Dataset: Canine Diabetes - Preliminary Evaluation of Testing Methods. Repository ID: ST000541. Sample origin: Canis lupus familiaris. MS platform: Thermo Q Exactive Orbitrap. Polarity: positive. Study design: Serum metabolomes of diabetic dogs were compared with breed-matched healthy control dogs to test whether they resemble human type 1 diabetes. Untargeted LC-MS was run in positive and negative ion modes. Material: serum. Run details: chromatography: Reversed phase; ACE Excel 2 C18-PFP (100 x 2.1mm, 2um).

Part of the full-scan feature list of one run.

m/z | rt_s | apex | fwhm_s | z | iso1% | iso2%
480.2771 | 600 | 1.3e6 | 3 | 1 | 29 | 8
123.0439 | 600 | 1.1e6 | 2 | 1 | 8 | -
538.2800 | 600 | 7.9e5 | 3 | 1 | 30 | 9
462.2662 | 600 | 7.4e5 | 3 | 1 | 31 | -
194.0520 | 600 | 7.4e5 | 2 | 2 | 18 | -
119.0490 | 600 | 5.3e5 | 2 | 1 | 6 | -
147.0438 | 600 | 4.8e5 | 2 | - | - | -
304.1147 | 600 | 4.6e5 | 2 | 1 | 20 | -
159.5302 | 600 | 3.8e5 | 2 | 2 | 20 | -
273.0749 | 600 | 3.5e5 | 2 | 2 | 28 | -
835.3712 | 600 | 2.9e5 | 2 | 1 | 44 | 18
224.1277 | 600 | 2.8e5 | 2 | 1 | 16 | -
164.0684 | 600 | 2.2e5 | 2 | 2 | 21 | -
555.2482 | 600 | 2.1e5 | 4 | 1 | 32 | -
160.5493 | 600 | 1.9e5 | 2 | - | - | -
305.0433 | 600 | 1.8e5 | 2 | - | - | -
152.5604 | 600 | 1.7e5 | 2 | 2 | 28 | -
111.5407 | 601 | 7.1e5 | 7 | - | - | -
172.0573 | 601 | 6.9e5 | 3 | 2 | 23 | -
201.5701 | 601 | 2.5e5 | 3 | - | - | -
107.0485 | 601 | 2.1e5 | 2 | - | - | -
366.0849 | 601 | 1.8e5 | 3 | - | - | -
361.1057 | 601 | 1.7e5 | 3 | 1 | 13 | -
212.1639 | 601 | 3.0e5 | 2 | 1 | 13 | -
402.1328 | 601 | 2.2e5 | 3 | 1 | 23 | -
152.0458 | 601 | 2.1e5 | 3 | - | - | -
391.2084 | 601 | 1.7e5 | 2 | - | - | -
230.1746 | 601 | 5.2e5 | 2 | 1 | 14 | -
252.1564 | 601 | 2.8e5 | 2 | 1 | 13 | -
79.0178 | 601 | 2.3e5 | 1 | - | - | -
377.1850 | 602 | 2.0e5 | 2 | 1 | 32 | -
221.0917 | 602 | 1.7e5 | 4 | - | - | -
216.1954 | 602 | 2.5e5 | 2 | 1 | 14 | -
169.1219 | 602 | 1.9e5 | 23 | - | - | -
265.0812 | 602 | 4.8e5 | 2 | 1 | 11 | -
90.5067 | 602 | 3.4e5 | 1 | - | - | -
89.5067 | 603 | 1.2e6 | 1 | - | - | -
79.0178 | 603 | 2.2e5 | 3 | - | - | -
220.1326 | 603 | 2.9e5 | 2 | 1 | 16 | -
95.0438 | 603 | 2.5e5 | 7 | - | - | -
263.1611 | 603 | 1.9e5 | 3 | 1 | 18 | -
83.5169 | 603 | 2.2e5 | 5 | - | - | -
89.5067 | 604 | 1.3e6 | 1 | - | - | -
90.5067 | 604 | 3.4e5 | 2 | - | - | -
349.2575 | 604 | 1.8e5 | 2 | 1 | 20 | -
82.0221 | 604 | 6.1e5 | 3 | - | - | -
237.1092 | 604 | 2.2e5 | 2 | 1 | 15 | -
223.1687 | 605 | 3.6e5 | 5 | 1 | 17 | -
89.5067 | 605 | 1.3e6 | 3 | - | - | -
95.0438 | 605 | 2.7e5 | 3 | - | - | -
82.5371 | 606 | 3.3e5 | 3 | - | - | -
79.0178 | 606 | 2.1e5 | 2 | - | - | -
82.0221 | 606 | 5.6e5 | 1 | - | - | -
195.1376 | 606 | 3.4e5 | 2 | 1 | 16 | -
90.5068 | 607 | 4.0e5 | 5 | - | - | -
89.5066 | 608 | 1.3e6 | 1 | - | - | -
79.0178 | 608 | 2.3e5 | 3 | - | - | -
83.5168 | 608 | 2.3e5 | 7 | - | - | -
91.5045 | 608 | 1.7e5 | 5 | - | - | -
95.0438 | 609 | 2.7e5 | 4 | - | - | -
79.0178 | 609 | 2.1e5 | 1 | - | - | -
82.0220 | 610 | 6.2e5 | 1 | - | - | -
213.1457 | 610 | 5.5e5 | 3 | 1 | 12 | -
90.5067 | 610 | 4.1e5 | 2 | - | - | -
102.0068 | 610 | 3.5e5 | 8 | - | - | -
191.1637 | 610 | 3.7e5 | 2 | 1 | 13 | -
311.1457 | 610 | 1.9e5 | 2 | 1 | 17 | -
91.5044 | 610 | 1.7e5 | 2 | - | - | -
89.5066 | 611 | 1.3e6 | 1 | - | - | -
347.2295 | 611 | 5.2e5 | 2 | 1 | 18 | -
325.2476 | 611 | 2.3e5 | 2 | 1 | 20 | -
79.0177 | 611 | 1.8e5 | 1 | - | - | -
89.5066 | 612 | 1.3e6 | 1 | - | - | -
91.5044 | 612 | 1.7e5 | 1 | - | - | -
90.5067 | 612 | 4.1e5 | 2 | - | - | -
82.5371 | 612 | 3.3e5 | 6 | - | - | -
95.0438 | 613 | 2.5e5 | 2 | - | - | -
91.5044 | 613 | 1.8e5 | 4 | - | - | -
82.0221 | 613 | 6.5e5 | 5 | - | - | -
102.0609 | 613 | 3.3e5 | 62 | - | - | -
79.0178 | 613 | 1.9e5 | 1 | - | - | -
83.5168 | 614 | 2.1e5 | 2 | - | - | -
89.5066 | 614 | 1.3e6 | 3 | - | - | -
82.5371 | 615 | 3.5e5 | 1 | - | - | -
102.0068 | 615 | 2.9e5 | 6 | - | - | -
82.5371 | 616 | 3.1e5 | 4 | - | - | -
95.0438 | 616 | 2.6e5 | 3 | - | - | -
208.0388 | 616 | 4.7e5 | 87 | - | - | -
83.5168 | 616 | 2.4e5 | 2 | - | - | -
91.5044 | 617 | 1.7e5 | 1 | - | - | -
83.5168 | 617 | 1.8e5 | 1 | - | - | -
89.5066 | 618 | 1.2e6 | 2 | - | - | -
79.0178 | 618 | 2.2e5 | 5 | - | - | -
221.0914 | 618 | 1.9e5 | 2 | - | - | -
193.9732 | 618 | 1.8e5 | 50 | - | - | -
82.0221 | 619 | 5.8e5 | 4 | - | - | -
90.5067 | 619 | 4.3e5 | 6 | - | - | -
265.1903 | 619 | 1.9e5 | 2 | 1 | 19 | -
91.5044 | 619 | 1.7e5 | 2 | - | - | -
83.5168 | 619 | 2.0e5 | 2 | - | - | -
82.5371 | 619 | 3.3e5 | 2 | - | - | -
89.5066 | 619 | 1.2e6 | 2 | - | - | -
95.0438 | 619 | 2.6e5 | 4 | - | - | -
500.3783 | 620 | 2.2e5 | 5 | 1 | 30 | -
311.1456 | 620 | 2.1e5 | 3 | 1 | 19 | -
188.0702 | 620 | 9.7e5 | 2 | 1 | 13 | -
370.2585 | 620 | 1.8e5 | 2 | 1 | 20 | -
317.2102 | 620 | 7.9e5 | 2 | 1 | 21 | -
388.2683 | 620 | 6.0e5 | 2 | 1 | 22 | -
393.2236 | 620 | 4.9e5 | 2 | 1 | 22 | -
225.6111 | 620 | 3.6e5 | 2 | 2 | 23 | -
170.0595 | 620 | 1.9e5 | 2 | - | - | -
79.0178 | 621 | 2.0e5 | 2 | - | - | -
83.5168 | 621 | 1.9e5 | 2 | - | - | -
102.0063 | 622 | 2.8e5 | 11 | - | - | -
90.5067 | 622 | 3.9e5 | 1 | - | - | -
91.5044 | 622 | 2.3e5 | 4 | - | - | -
79.0178 | 622 | 1.9e5 | 2 | - | - | -
89.5066 | 622 | 1.3e6 | 5 | - | - | -
95.0437 | 622 | 2.2e5 | 1 | - | - | -
82.0220 | 622 | 5.6e5 | 2 | - | - | -
83.5168 | 622 | 2.1e5 | 5 | - | - | -
387.2730 | 623 | 1.8e5 | 2 | - | - | -
95.0438 | 623 | 3.0e5 | 1 | - | - | -
291.2158 | 623 | 2.3e5 | 4 | 1 | 19 | -
82.0221 | 624 | 6.0e5 | 2 | - | - | -
313.1975 | 624 | 1.7e5 | 4 | 1 | 20 | -
288.2160 | 624 | 2.2e5 | 2 | 1 | 15 | -
124.5434 | 624 | 2.2e5 | 84 | - | - | -
95.0438 | 624 | 2.8e5 | 4 | - | - | -
82.0221 | 625 | 5.3e5 | 5 | - | - | -
90.5067 | 625 | 5.1e5 | 11 | - | - | -
88.0756 | 625 | 2.6e5 | 62 | - | - | -
82.5371 | 626 | 2.8e5 | 1 | - | - | -
79.0178 | 626 | 2.0e5 | 4 | - | - | -
250.1430 | 626 | 1.8e5 | 2 | 1 | 17 | -
123.0802 | 627 | 2.9e5 | 3 | - | - | -
181.1219 | 627 | 1.8e5 | 3 | 1 | 8 | -
82.5371 | 627 | 3.1e5 | 2 | - | - | -
311.1456 | 627 | 1.9e5 | 3 | 1 | 17 | -
84.0637 | 628 | 2.8e5 | 10 | - | - | -
427.2656 | 628 | 9.7e5 | 2 | 1 | 22 | 4
405.2836 | 628 | 6.7e5 | 2 | 1 | 24 | 4
242.6321 | 628 | 3.9e5 | 2 | 2 | 25 | -
387.2728 | 628 | 2.5e5 | 2 | 1 | 25 | -
95.0437 | 628 | 2.4e5 | 2 | - | - | -
237.1842 | 628 | 2.1e5 | 2 | 1 | 15 | -
79.0178 | 628 | 2.0e5 | 3 | - | - | -
422.3101 | 628 | 1.9e5 | 2 | 1 | 20 | -
237.1111 | 629 | 2.3e5 | 2 | 1 | 13 | -
255.1219 | 629 | 8.7e5 | 2 | 1 | 15 | -
167.5513 | 629 | 3.5e5 | 2 | 2 | 20 | -
188.0644 | 629 | 2.3e5 | 2 | 2 | 21 | -
82.5371 | 630 | 3.2e5 | 2 | - | - | -
89.5066 | 630 | 1.1e6 | 2 | - | - | -
82.0221 | 630 | 5.5e5 | 6 | - | - | -
155.1063 | 630 | 2.8e5 | 5 | - | - | -
91.5044 | 631 | 2.0e5 | 8 | - | - | -
83.5168 | 631 | 2.0e5 | 5 | - | - | -
89.5066 | 631 | 1.1e6 | 1 | - | - | -
79.0177 | 631 | 2.2e5 | 1 | - | - | -
79.0178 | 632 | 1.9e5 | 2 | - | - | -
82.5371 | 632 | 3.2e5 | 3 | - | - | -
91.5044 | 632 | 1.9e5 | 1 | - | - | -
89.5066 | 632 | 1.1e6 | 2 | - | - | -
102.0071 | 632 | 3.1e5 | 6 | - | - | -
226.1795 | 633 | 1.2e6 | 2 | 1 | 14 | -
266.1719 | 633 | 6.9e5 | 2 | 1 | 16 | -
182.5986 | 633 | 2.6e5 | 2 | 2 | 28 | -
91.5044 | 633 | 2.1e5 | 2 | - | - | -
84.0637 | 633 | 2.9e5 | 6 | - | - | -
130.0650 | 633 | 2.5e5 | 2 | - | - | -
188.0702 | 634 | 3.4e5 | 2 | - | - | -
83.5168 | 634 | 2.1e5 | 1 | - | - | -
95.0438 | 634 | 2.5e5 | 8 | - | - | -
89.5066 | 634 | 1.1e6 | 3 | - | - | -
281.1853 | 634 | 3.2e5 | 2 | 1 | 17 | -
387.2730 | 635 | 4.0e5 | 2 | 1 | 21 | -
405.2836 | 635 | 3.9e5 | 2 | 1 | 23 | -
83.5168 | 635 | 1.7e5 | 2 | - | - | -
242.6321 | 635 | 3.0e5 | 2 | 2 | 42 | -
222.1187 | 635 | 1.6e5 | 2 | 2 | 31 | -
422.3102 | 635 | 2.3e5 | 2 | 1 | 21 | -
90.5067 | 636 | 5.6e5 | 5 | - | - | -
323.1455 | 636 | 1.9e5 | 4 | 1 | 15 | -
79.0178 | 636 | 2.0e5 | 14 | - | - | -
89.0081 | 636 | 1.7e5 | 6 | - | - | -
82.0220 | 637 | 5.0e5 | 2 | - | - | -
83.5168 | 637 | 1.6e5 | 1 | - | - | -
227.1635 | 637 | 1.2e6 | 2 | 1 | 13 | -
82.5371 | 637 | 3.1e5 | 4 | - | - | -
209.1530 | 637 | 1.6e5 | 3 | - | - | -
92.5223 | 637 | 3.2e5 | 6 | - | - | -
83.5168 | 637 | 1.8e5 | 1 | - | - | -
89.5066 | 638 | 1.2e6 | 2 | - | - | -
82.0221 | 638 | 5.4e5 | 2 | - | - | -
91.5044 | 638 | 2.3e5 | 6 | - | - | -
214.1795 | 639 | 2.4e5 | 13 | - | - | -
102.0628 | 639 | 2.1e5 | 1 | - | - | -
82.5371 | 639 | 2.8e5 | 2 | - | - | -
155.1427 | 639 | 1.9e5 | 8 | - | - | -
102.0068 | 639 | 3.0e5 | 19 | - | - | -
99.0138 | 640 | 1.7e5 | 6 | - | - | -
199.1799 | 640 | 4.9e5 | 2 | 1 | 10 | -
482.2925 | 640 | 2.3e5 | 4 | 1 | 29 | 11
237.0862 | 640 | 1.2e6 | 2 | 1 | 12 | -
464.2819 | 640 | 3.3e5 | 4 | - | - | -
92.5223 | 640 | 3.4e5 | 11 | - | - | -
82.5370 | 640 | 2.9e5 | 2 | - | - | -
83.5168 | 640 | 1.9e5 | 5 | - | - | -
89.5066 | 641 | 1.1e6 | 3 | - | - | -
90.5067 | 641 | 6.0e5 | 4 | - | - | -
256.1072 | 641 | 6.0e5 | 2 | 1 | 16 | -
82.0221 | 641 | 5.3e5 | 4 | - | - | -
91.5044 | 641 | 2.7e5 | 7 | - | - | -
180.5282 | 641 | 1.9e5 | 2 | - | - | -
89.0080 | 641 | 1.7e5 | 6 | - | - | -
97.0760 | 641 | 2.0e5 | 113 | - | - | -
167.0698 | 642 | 3.9e5 | 2 | 1 | 9 | -
208.0800 | 642 | 4.5e5 | 2 | 2 | 24 | -
295.1530 | 642 | 3.7e5 | 2 | 1 | 23 | -
210.1847 | 642 | 4.2e5 | 2 | 1 | 15 | -
236.1615 | 642 | 2.3e5 | 13 | - | - | -
95.0438 | 643 | 2.6e5 | 7 | - | - | -
89.5066 | 643 | 9.3e5 | 2 | - | - | -
90.5067 | 643 | 5.6e5 | 2 | - | - | -
558.4203 | 643 | 2.2e5 | 5 | - | - | -
218.1534 | 644 | 3.6e5 | 3 | 1 | 16 | -
89.0080 | 644 | 1.8e5 | 1 | - | - | -
82.5371 | 645 | 2.7e5 | 1 | - | - | -
83.5168 | 645 | 1.8e5 | 2 | - | - | -
89.5066 | 645 | 9.6e5 | 1 | - | - | -
82.0221 | 645 | 5.0e5 | 3 | - | - | -
353.2312 | 645 | 8.3e5 | 2 | 1 | 22 | 4
216.6060 | 646 | 3.2e5 | 2 | 2 | 30 | -
246.1243 | 646 | 1.7e5 | 2 | 2 | 27 | -
89.5066 | 646 | 9.5e5 | 2 | - | - | -
335.2206 | 646 | 8.3e5 | 2 | 1 | 22 | -
317.2102 | 646 | 2.4e5 | 2 | 1 | 25 | -
82.5371 | 646 | 2.7e5 | 2 | - | - | -
99.0138 | 646 | 1.7e5 | 35 | - | - | -
89.0081 | 647 | 1.7e5 | 2 | - | - | -
327.1403 | 648 | 1.7e5 | 2 | 1 | 18 | -
79.0177 | 648 | 1.7e5 | 2 | - | - | -
90.5067 | 649 | 6.5e5 | 5 | - | - | -
88.0756 | 649 | 2.6e5 | 26 | - | - | -
95.0437 | 649 | 2.5e5 | 6 | - | - | -
83.5168 | 649 | 1.8e5 | 3 | - | - | -
82.5370 | 649 | 2.6e5 | 3 | - | - | -
500.3030 | 649 | 1.2e6 | 4 | 1 | 29 | 8
482.2925 | 649 | 2.4e5 | 3 | 1 | 32 | -
82.0220 | 650 | 5.1e5 | 3 | - | - | -
91.5044 | 650 | 2.7e5 | 3 | - | - | -
89.5066 | 651 | 9.6e5 | 2 | - | - | -
90.5067 | 651 | 6.4e5 | 2 | - | - | -
82.0220 | 651 | 5.4e5 | 1 | - | - | -
82.5370 | 651 | 3.0e5 | 3 | - | - | -
95.0438 | 651 | 2.4e5 | 5 | - | - | -
246.2420 | 651 | 1.3e6 | 2 | 1 | 14 | -
92.5223 | 651 | 3.0e5 | 4 | - | - | -
91.5044 | 651 | 2.5e5 | 2 | - | - | -
187.1258 | 652 | 5.3e5 | 2 | 1 | 11 | -
90.5067 | 652 | 6.4e5 | 1 | - | - | -
84.0637 | 652 | 4.0e5 | 30 | - | - | -
86.0963 | 652 | 3.5e5 | 2 | - | - | -
199.1072 | 652 | 2.8e5 | 2 | - | - | -
352.1533 | 652 | 2.3e5 | 2 | 1 | 20 | -
158.0808 | 653 | 1.2e6 | 2 | 1 | 7 | -
169.0624 | 653 | 1.1e6 | 3 | 2 | 14 | -
112.0754 | 653 | 5.4e5 | 2 | 1 | 8 | -
148.5492 | 653 | 4.1e5 | 2 | - | - | -
147.5695 | 653 | 2.9e5 | 2 | - | - | -
127.0563 | 653 | 2.5e5 | 2 | - | - | -
215.5779 | 653 | 2.5e5 | 1 | 2 | 20 | -
311.1267 | 653 | 2.0e5 | 2 | 1 | 15 | -
106.0411 | 653 | 1.8e5 | 2 | - | - | -
89.0081 | 653 | 1.6e5 | 1 | - | - | -
467.0940 | 653 | 2.0e5 | 2 | 1 | 24 | -
89.5066 | 654 | 9.2e5 | 3 | - | - | -
90.5066 | 654 | 7.2e5 | 1 | - | - | -
83.5168 | 654 | 2.0e5 | 4 | - | - | -
82.0221 | 654 | 4.8e5 | 4 | - | - | -
89.0081 | 655 | 1.7e5 | 3 | - | - | -
261.1090 | 655 | 4.3e5 | 3 | 1 | 14 | -
89.5066 | 655 | 9.3e5 | 2 | - | - | -
91.5044 | 655 | 3.1e5 | 4 | - | - | -
92.5223 | 655 | 2.4e5 | 1 | - | - | -
83.5168 | 655 | 2.0e5 | 2 | - | - | -
82.5371 | 655 | 2.9e5 | 5 | - | - | -
174.5592 | 656 | 5.8e5 | 2 | 2 | 17 | -
291.1194 | 656 | 2.1e5 | 2 | 1 | 19 | -
195.0724 | 656 | 4.2e5 | 2 | 2 | 18 | -
83.5168 | 656 | 1.6e5 | 1 | - | - | -
275.6437 | 657 | 3.5e5 | 2 | - | - | -
512.3338 | 657 | 1.2e6 | 2 | 1 | 28 | 6
353.2289 | 657 | 1.0e6 | 2 | 1 | 21 | 3
205.6138 | 657 | 6.7e5 | 2 | 2 | 27 | -
313.2364 | 657 | 5.8e5 | 2 | 1 | 19 | -
82.0220 | 657 | 4.3e5 | 2 | - | - | -
348.2734 | 657 | 2.4e5 | 2 | 1 | 18 | -
92.5223 | 658 | 2.7e5 | 2 | - | - | -
89.0080 | 658 | 1.9e5 | 1 | - | - | -
83.5168 | 658 | 2.2e5 | 2 | - | - | -
366.2841 | 658 | 1.8e5 | 4 | 1 | 26 | -
82.0221 | 658 | 5.7e5 | 2 | - | - | -
95.0438 | 658 | 2.8e5 | 11 | - | - | -
89.5066 | 659 | 9.4e5 | 4 | - | - | -
123.0488 | 659 | 9.1e5 | 84 | - | - | -
102.0067 | 659 | 2.8e5 | 14 | - | - | -
104.1067 | 660 | 5.4e5 | 2 | 1 | 6 | -
327.1405 | 660 | 2.1e5 | 2 | 1 | 20 | -
82.0220 | 660 | 5.2e5 | 1 | - | - | -
90.5067 | 661 | 8.3e5 | 7 | - | - | -
82.5371 | 661 | 2.6e5 | 1 | - | - | -
79.0178 | 661 | 1.7e5 | 8 | - | - | -
83.5168 | 662 | 1.8e5 | 1 | - | - | -
89.5066 | 662 | 9.3e5 | 4 | - | - | -
261.1090 | 662 | 8.7e5 | 3 | 1 | 15 | -
82.0220 | 662 | 5.0e5 | 2 | - | - | -
92.5223 | 662 | 2.9e5 | 16 | - | - | -
239.1271 | 662 | 2.3e5 | 3 | 1 | 15 | -
89.0081 | 662 | 1.9e5 | 2 | - | - | -
90.5067 | 662 | 8.0e5 | 4 | - | - | -
82.0221 | 663 | 4.3e5 | 2 | - | - | -
163.0387 | 663 | 2.6e5 | 2 | - | - | -
405.2837 | 663 | 5.9e5 | 4 | - | - | -
222.1190 | 663 | 2.8e5 | 4 | - | - | -
427.2656 | 664 | 1.2e6 | 3 | 1 | 26 | 5
89.5066 | 664 | 8.3e5 | 1 | - | - | -
353.2289 | 664 | 1.3e6 | 2 | 1 | 19 | -
205.6137 | 664 | 9.5e5 | 2 | 2 | 21 | -
313.2364 | 664 | 8.3e5 | 2 | 1 | 21 | -
295.2259 | 664 | 5.8e5 | 2 | 1 | 20 | -
89.0080 | 664 | 1.9e5 | 1 | - | - | -
235.1134 | 664 | 1.8e5 | 2 | - | - | -
213.6000 | 664 | 1.7e5 | 2 | 2 | 25 | -
226.1270 | 664 | 1.3e6 | 2 | 2 | 27 | -
327.1406 | 664 | 3.3e5 | 3 | 1 | 16 | -
185.1165 | 664 | 1.9e5 | 3 | - | - | -
284.9605 | 664 | 1.7e5 | 2 | - | - | -
192.1378 | 664 | 7.3e5 | 2 | 1 | 15 | -
348.2734 | 664 | 3.3e5 | 2 | - | - | -
195.1739 | 665 | 2.5e5 | 2 | 1 | 14 | -
91.5044 | 665 | 3.4e5 | 9 | - | - | -
89.0081 | 666 | 2.0e5 | 2 | - | - | -
616.4622 | 666 | 1.8e5 | 5 | 1 | 32 | -
82.0221 | 666 | 4.6e5 | 3 | - | - | -
82.5371 | 666 | 2.7e5 | 6 | - | - | -
89.0080 | 667 | 1.8e5 | 1 | - | - | -
89.5066 | 668 | 1.0e6 | 4 | - | - | -
83.5168 | 668 | 2.0e5 | 1 | - | - | -
90.5067 | 668 | 9.0e5 | 4 | - | - | -
82.0220 | 668 | 5.3e5 | 1 | - | - | -
91.5044 | 668 | 3.6e5 | 3 | - | - | -
253.0811 | 669 | 1.1e6 | 2 | 1 | 11 | -
209.0915 | 669 | 4.9e5 | 2 | 1 | 11 | -
89.0081 | 669 | 2.2e5 | 2 | - | - | -
91.5044 | 669 | 3.4e5 | 2 | - | - | -
373.2727 | 669 | 1.9e5 | 2 | 1 | 34 | -
95.0438 | 669 | 2.7e5 | 5 | - | - | -
181.0403 | 670 | 2.8e5 | 3 | 2 | 20 | -
157.1221 | 670 | 2.2e5 | 7 | 1 | 6 | -
456.3523 | 670 | 1.9e5 | 8 | - | - | -
82.0221 | 670 | 4.9e5 | 9 | - | - | -
196.0964 | 670 | 3.0e5 | 2 | 1 | 10 | -
134.0445 | 671 | 4.4e5 | 2 | 1 | 6 | -
102.0072 | 671 | 2.8e5 | 3 | - | - | -
89.0080 | 671 | 2.1e5 | 1 | - | - | -
90.5067 | 671 | 9.2e5 | 3 | - | - | -
155.1063 | 672 | 2.1e5 | 5 | - | - | -
79.0178 | 672 | 1.7e5 | 7 | - | - | -
89.0081 | 673 | 2.1e5 | 3 | - | - | -
97.0760 | 673 | 2.3e5 | 32 | - | - | -
70.0125 | 673 | 5.6e5 | 1 | - | - | -
91.5044 | 673 | 3.7e5 | 3 | - | - | -
82.5371 | 673 | 2.4e5 | 5 | - | - | -
102.0072 | 673 | 2.4e5 | 2 | - | - | -
83.5168 | 673 | 1.7e5 | 2 | - | - | -
90.5067 | 673 | 8.7e5 | 1 | - | - | -
412.3256 | 673 | 2.2e5 | 7 | 1 | 26 | -
89.5066 | 674 | 8.5e5 | 2 | - | - | -
83.5168 | 674 | 1.7e5 | 1 | - | - | -
91.5044 | 674 | 3.7e5 | 2 | - | - | -
82.5371 | 674 | 2.6e5 | 18 | - | - | -
90.5067 | 675 | 9.1e5 | 2 | - | - | -
70.0125 | 675 | 5.5e5 | 7 | - | - | -
92.5223 | 675 | 2.6e5 | 18 | - | - | -
215.1636 | 675 | 3.7e5 | 3 | 1 | 11 | -
83.5168 | 676 | 1.7e5 | 1 | - | - | -
91.5044 | 676 | 3.9e5 | 2 | - | - | -
95.0438 | 676 | 2.5e5 | 81 | - | - | -
197.1531 | 676 | 1.7e5 | 3 | - | - | -
90.5067 | 676 | 9.9e5 | 2 | - | - | -
89.5066 | 676 | 9.8e5 | 6 | - | - | -
89.0081 | 677 | 2.2e5 | 3 | - | - | -
134.0445 | 678 | 4.8e5 | 2 | - | - | -
90.5067 | 678 | 9.5e5 | 2 | - | - | -
102.0069 | 678 | 2.5e5 | 4 | - | - | -
211.1687 | 679 | 2.5e5 | 16 | - | - | -
193.1583 | 679 | 1.7e5 | 16 | - | - | -
